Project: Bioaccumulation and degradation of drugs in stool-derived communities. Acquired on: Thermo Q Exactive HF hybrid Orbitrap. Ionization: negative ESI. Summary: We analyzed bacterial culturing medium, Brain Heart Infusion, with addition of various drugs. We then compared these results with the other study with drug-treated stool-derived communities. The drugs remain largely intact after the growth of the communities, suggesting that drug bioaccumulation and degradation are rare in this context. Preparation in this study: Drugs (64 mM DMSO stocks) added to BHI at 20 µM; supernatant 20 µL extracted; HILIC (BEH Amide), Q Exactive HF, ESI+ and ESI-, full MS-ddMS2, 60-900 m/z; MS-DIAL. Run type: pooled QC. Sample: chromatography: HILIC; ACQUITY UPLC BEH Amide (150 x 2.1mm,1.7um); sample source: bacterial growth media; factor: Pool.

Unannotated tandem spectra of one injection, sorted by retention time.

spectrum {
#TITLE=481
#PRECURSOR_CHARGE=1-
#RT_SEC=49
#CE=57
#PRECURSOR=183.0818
m/z (Th)	Int. %
50.4745	4
53.8914	4
83.7509	4
102.5893	4
139.0919	98
183.0818	100
}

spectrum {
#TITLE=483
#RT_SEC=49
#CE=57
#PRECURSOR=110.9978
m/z (Th)	Int. %
53.0659	93
74.8287	100
86.8650	98
101.4384	86
}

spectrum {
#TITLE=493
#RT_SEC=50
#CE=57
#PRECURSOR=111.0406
m/z (Th)	Int. %
94.1325	100
104.9406	74
111.0430	94
}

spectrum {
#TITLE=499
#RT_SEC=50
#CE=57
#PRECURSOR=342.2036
m/z (Th)	Int. %
107.0355	9
116.0709	14
129.1027	17
134.0465	100
248.9973	5
296.0811	7
324.3146	4
342.2029	43
}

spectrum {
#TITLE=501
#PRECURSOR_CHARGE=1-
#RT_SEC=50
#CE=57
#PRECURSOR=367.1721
m/z (Th)	Int. %
52.0479	27
53.6386	24
56.2393	25
61.5756	30
67.6836	32
70.8260	26
160.6129	31
183.0818	100
332.2311	28
}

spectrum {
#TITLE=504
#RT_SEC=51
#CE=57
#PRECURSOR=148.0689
m/z (Th)	Int. %
91.0854	77
130.0583	60
141.8896	64
148.0693	100
}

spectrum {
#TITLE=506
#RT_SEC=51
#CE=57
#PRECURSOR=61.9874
m/z (Th)	Int. %
51.1556	1
61.9874	100
}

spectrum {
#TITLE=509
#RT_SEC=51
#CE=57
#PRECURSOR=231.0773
m/z (Th)	Int. %
68.8938	9
74.0234	10
87.0077	19
102.0187	20
116.0497	18
130.0654	9
142.0647	9
143.0703	22
168.9273	9
187.0866	12
231.0798	100
}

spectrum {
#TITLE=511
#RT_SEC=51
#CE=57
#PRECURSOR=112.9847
m/z (Th)	Int. %
68.9948	100
112.9848	5
}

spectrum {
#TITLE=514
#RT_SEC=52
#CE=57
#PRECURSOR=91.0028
m/z (Th)	Int. %
68.6275	91
70.7951	100
84.0206	89
}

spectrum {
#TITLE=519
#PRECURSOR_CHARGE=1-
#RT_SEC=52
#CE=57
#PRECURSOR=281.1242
m/z (Th)	Int. %
52.9271	100
68.9946	92
106.8672	99
168.9608	95
220.8746	98
}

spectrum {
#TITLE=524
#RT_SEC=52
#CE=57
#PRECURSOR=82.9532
m/z (Th)	Int. %
64.0069	1
66.9583	12
82.9532	100
}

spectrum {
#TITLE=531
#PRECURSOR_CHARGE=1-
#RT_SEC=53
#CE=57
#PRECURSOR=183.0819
m/z (Th)	Int. %
68.9947	5
76.9100	2
116.9949	3
139.0918	82
139.1225	3
158.1625	3
183.0818	100
}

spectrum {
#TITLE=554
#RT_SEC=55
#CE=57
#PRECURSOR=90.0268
m/z (Th)	Int. %
59.2864	4
64.8993	4
74.4474	4
80.6324	5
90.0269	100
}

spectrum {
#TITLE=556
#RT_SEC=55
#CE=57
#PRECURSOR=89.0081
m/z (Th)	Int. %
71.0126	100
83.8834	28
87.0074	86
}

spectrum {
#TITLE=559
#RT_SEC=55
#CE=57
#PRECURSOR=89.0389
m/z (Th)	Int. %
71.0129	100
87.0079	81
}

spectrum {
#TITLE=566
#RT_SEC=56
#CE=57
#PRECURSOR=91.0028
m/z (Th)	Int. %
58.7322	88
69.3884	81
71.0842	100
}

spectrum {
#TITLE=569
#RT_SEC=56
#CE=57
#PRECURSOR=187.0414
m/z (Th)	Int. %
71.0127	2
85.8914	1
102.8766	1
114.9969	1
115.0200	52
116.9953	1
142.9637	2
187.0415	100
}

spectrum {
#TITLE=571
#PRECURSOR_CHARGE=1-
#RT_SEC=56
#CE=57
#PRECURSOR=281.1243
m/z (Th)	Int. %
50.2623	9
53.5484	8
61.9875	100
69.4342	8
124.3348	11
218.5178	9
236.7818	9
270.1794	9
}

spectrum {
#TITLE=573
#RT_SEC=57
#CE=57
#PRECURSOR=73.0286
m/z (Th)	Int. %
72.9920	2
73.0286	100
}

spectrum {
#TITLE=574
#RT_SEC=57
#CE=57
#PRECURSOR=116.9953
m/z (Th)	Int. %
73.0286	100
99.0079	11
99.9249	1
}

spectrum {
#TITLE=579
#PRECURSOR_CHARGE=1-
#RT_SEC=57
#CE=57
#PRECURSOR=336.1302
m/z (Th)	Int. %
73.0283	50
117.0185	100
176.0637	23
265.3330	23
}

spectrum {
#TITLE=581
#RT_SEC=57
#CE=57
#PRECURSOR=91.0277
m/z (Th)	Int. %
63.3766	7
76.3787	8
91.0278	100
}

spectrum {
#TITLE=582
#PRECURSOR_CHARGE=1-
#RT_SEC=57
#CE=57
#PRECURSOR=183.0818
m/z (Th)	Int. %
68.9949	15
105.1146	13
139.0916	86
183.0817	100
}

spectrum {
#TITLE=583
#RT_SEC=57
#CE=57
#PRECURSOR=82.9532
m/z (Th)	Int. %
66.9583	13
82.9532	100
}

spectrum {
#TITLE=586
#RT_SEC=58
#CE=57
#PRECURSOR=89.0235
m/z (Th)	Int. %
87.0079	5
89.0236	100
}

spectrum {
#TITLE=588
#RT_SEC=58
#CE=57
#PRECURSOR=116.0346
m/z (Th)	Int. %
72.0446	56
98.0238	100
99.9250	82
116.0340	25
}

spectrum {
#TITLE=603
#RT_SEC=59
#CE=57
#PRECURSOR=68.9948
m/z (Th)	Int. %
53.0126	4
54.9517	4
57.6359	5
66.2188	4
68.9948	100
}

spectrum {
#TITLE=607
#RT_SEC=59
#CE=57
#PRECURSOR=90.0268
m/z (Th)	Int. %
52.6227	4
67.6835	4
72.0161	4
90.0268	100
}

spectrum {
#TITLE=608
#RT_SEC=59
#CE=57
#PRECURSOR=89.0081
m/z (Th)	Int. %
51.4504	57
71.0129	100
73.6610	68
75.8287	69
79.1222	63
}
